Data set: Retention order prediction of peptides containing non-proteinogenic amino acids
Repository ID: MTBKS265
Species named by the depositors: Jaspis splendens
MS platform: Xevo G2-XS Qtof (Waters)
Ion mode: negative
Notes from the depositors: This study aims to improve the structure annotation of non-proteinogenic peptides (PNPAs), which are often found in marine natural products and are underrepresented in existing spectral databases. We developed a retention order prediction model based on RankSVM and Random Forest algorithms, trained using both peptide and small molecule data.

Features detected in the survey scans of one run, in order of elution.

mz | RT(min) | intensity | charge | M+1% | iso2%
462.118 | 4.05 | 3.3e2 | - | - | -
448.089 | 4.05 | 2.9e2 | - | - | -
333.049 | 4.05 | 3.8e2 | - | - | -
101.941 | 4.05 | 2.8e2 | - | - | -
317.069 | 4.05 | 3.3e2 | - | - | -
448.987 | 4.06 | 6.1e2 | - | - | -
681.110 | 4.06 | 5.4e2 | - | - | -
273.042 | 4.06 | 3.7e2 | - | - | -
823.969 | 4.06 | 3.0e2 | - | - | -
346.037 | 4.06 | 2.7e2 | - | - | -
299.046 | 4.06 | 3.8e2 | - | - | -
513.904 | 4.06 | 3.8e2 | - | - | -
299.054 | 4.07 | 4.1e2 | - | - | -
512.908 | 4.07 | 3.6e2 | - | - | -
197.805 | 4.07 | 3.3e2 | - | - | -
510.904 | 4.07 | 3.1e2 | - | - | -
701.130 | 4.07 | 4.8e2 | - | - | -
681.118 | 4.07 | 3.1e2 | - | - | -
475.915 | 4.07 | 6.2e2 | - | - | -
366.062 | 4.07 | 4.4e2 | - | - | -
116.932 | 4.07 | 2.8e2 | - | - | -
273.043 | 4.08 | 4.5e2 | - | - | -
797.152 | 4.08 | 3.7e2 | - | - | -
197.816 | 4.08 | 3.2e2 | - | - | -
494.994 | 4.08 | 2.8e2 | - | - | -
509.897 | 4.08 | 6.5e2 | - | - | -
698.102 | 4.08 | 3.1e2 | - | - | -
432.095 | 4.08 | 6.5e2 | - | - | -
299.020 | 4.08 | 5.4e2 | - | - | -
797.163 | 4.09 | 3.1e2 | - | - | -
345.050 | 4.09 | 2.8e2 | - | - | -
448.989 | 4.09 | 3.6e2 | - | - | -
385.034 | 4.10 | 2.6e2 | - | - | -
475.916 | 4.10 | 3.3e2 | - | - | -
493.983 | 4.11 | 4.1e2 | - | - | -
299.049 | 4.11 | 3.7e2 | - | - | -
475.934 | 4.11 | 2.9e2 | - | - | -
811.178 | 4.11 | 3.6e2 | - | - | -
317.030 | 4.11 | 4.5e2 | - | - | -
432.116 | 4.11 | 3.3e2 | - | - | -
199.802 | 4.11 | 2.7e2 | - | - | -
197.806 | 4.11 | 5.0e2 | - | - | -
381.046 | 4.11 | 4.1e2 | - | - | -
363.046 | 4.11 | 3.8e2 | 1 | 17 | -
474.933 | 4.12 | 2.8e2 | - | - | -
229.012 | 4.12 | 5.3e2 | - | - | -
167.048 | 4.12 | 4.6e2 | - | - | -
199.813 | 4.12 | 3.2e2 | - | - | -
473.930 | 4.13 | 3.4e2 | - | - | -
330.044 | 4.13 | 3.3e2 | - | - | -
199.805 | 4.13 | 3.4e2 | - | - | -
197.814 | 4.13 | 4.4e2 | - | - | -
811.188 | 4.13 | 3.4e2 | 1 | 36 | -
363.039 | 4.14 | 3.0e2 | - | - | -
199.808 | 4.14 | 2.8e2 | - | - | -
229.013 | 4.14 | 6.1e2 | - | - | -
329.031 | 4.15 | 4.2e2 | - | - | -
332.047 | 4.15 | 2.8e2 | - | - | -
167.032 | 4.16 | 6.0e2 | - | - | -
432.093 | 4.16 | 3.2e2 | - | - | -
195.811 | 4.16 | 6.0e2 | - | - | -
463.119 | 4.16 | 4.4e2 | - | - | -
199.802 | 4.16 | 3.6e2 | - | - | -
145.931 | 4.17 | 3.5e2 | - | - | -
91.003 | 4.19 | 2.8e2 | - | - | -
365.056 | 4.19 | 2.8e2 | - | - | -
350.057 | 4.20 | 4.0e2 | - | - | -
125.871 | 4.20 | 2.8e2 | - | - | -
348.045 | 4.20 | 5.1e2 | - | - | -
116.929 | 4.21 | 4.6e2 | - | - | -
347.043 | 4.21 | 6.6e2 | - | - | -
447.106 | 4.21 | 2.7e2 | - | - | -
199.804 | 4.22 | 5.5e2 | - | - | -
235.926 | 4.23 | 2.7e2 | - | - | -
116.932 | 4.23 | 4.4e2 | - | - | -
205.841 | 4.24 | 2.9e2 | - | - | -
432.100 | 4.24 | 3.1e2 | - | - | -
145.933 | 4.24 | 3.4e2 | - | - | -
350.060 | 4.25 | 5.1e2 | - | - | -
199.810 | 4.25 | 3.8e2 | - | - | -
348.048 | 4.25 | 5.2e2 | - | - | -
102.948 | 4.25 | 2.7e2 | - | - | -
125.873 | 4.26 | 3.0e2 | - | - | -
116.929 | 4.26 | 4.4e2 | - | - | -
331.043 | 4.28 | 5.3e2 | - | - | -
347.054 | 4.28 | 3.1e2 | - | - | -
199.806 | 4.28 | 3.8e2 | - | - | -
145.930 | 4.28 | 4.3e2 | - | - | -
195.810 | 4.29 | 6.6e2 | - | - | -
347.046 | 4.29 | 3.4e2 | - | - | -
365.058 | 4.29 | 3.0e2 | - | - | -
199.802 | 4.30 | 3.2e2 | - | - | -
146.938 | 4.30 | 2.9e2 | - | - | -
116.927 | 4.30 | 3.6e2 | - | - | -
332.050 | 4.30 | 3.4e2 | - | - | -
348.052 | 4.31 | 3.5e2 | - | - | -
299.048 | 4.31 | 5.0e2 | - | - | -
102.948 | 4.31 | 2.7e2 | - | - | -
350.058 | 4.32 | 6.2e2 | - | - | -
145.931 | 4.32 | 4.3e2 | - | - | -
